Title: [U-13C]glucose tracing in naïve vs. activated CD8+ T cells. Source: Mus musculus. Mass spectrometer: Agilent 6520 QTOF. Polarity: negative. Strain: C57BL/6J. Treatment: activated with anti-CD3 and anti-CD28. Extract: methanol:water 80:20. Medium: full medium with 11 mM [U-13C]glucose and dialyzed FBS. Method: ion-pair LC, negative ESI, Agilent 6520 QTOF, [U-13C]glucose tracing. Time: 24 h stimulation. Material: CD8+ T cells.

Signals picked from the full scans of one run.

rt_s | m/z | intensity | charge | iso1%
470 | 367.066 | 3.6e3 | - | -
470 | 461.135 | 1.2e3 | - | -
470 | 314.123 | 2.0e3 | - | -
470 | 368.057 | 4.5e3 | - | -
471 | 369.057 | 2.9e3 | - | -
471 | 211.078 | 2.4e3 | - | -
471 | 641.277 | 2.0e3 | - | -
471 | 557.304 | 4.9e3 | 1 | 28
471 | 445.191 | 4.3e3 | - | -
471 | 565.290 | 1.5e3 | - | -
471 | 241.009 | 1.4e3 | - | -
471 | 489.153 | 1.2e3 | - | -
471 | 231.062 | 3.5e3 | - | -
471 | 356.170 | 1.9e3 | 1 | 25
471 | 154.973 | 1.7e3 | - | -
471 | 204.971 | 1.3e3 | - | -
472 | 309.077 | 1.6e3 | - | -
472 | 967.004 | 1.4e3 | - | -
472 | 382.121 | 1.4e3 | - | -
472 | 391.037 | 1.4e3 | - | -
472 | 628.254 | 1.3e3 | - | -
472 | 242.095 | 1.3e3 | - | -
473 | 402.097 | 1.2e3 | - | -
473 | 334.125 | 4.1e3 | - | -
474 | 342.151 | 3.4e3 | - | -
474 | 340.146 | 1.7e3 | 1 | 37
474 | 241.011 | 3.3e3 | - | -
475 | 280.033 | 1.3e3 | - | -
475 | 350.154 | 1.5e3 | - | -
476 | 212.021 | 1.7e3 | - | -
476 | 267.056 | 1.6e3 | - | -
476 | 274.016 | 3.4e3 | 1 | 18
476 | 252.039 | 2.6e3 | - | -
476 | 212.018 | 1.6e3 | - | -
476 | 443.091 | 1.4e3 | - | -
476 | 280.038 | 1.2e3 | - | -
476 | 222.049 | 2.9e3 | 1 | 15
476 | 331.113 | 2.1e3 | 1 | 20
476 | 329.066 | 1.4e3 | - | -
477 | 225.098 | 1.3e3 | - | -
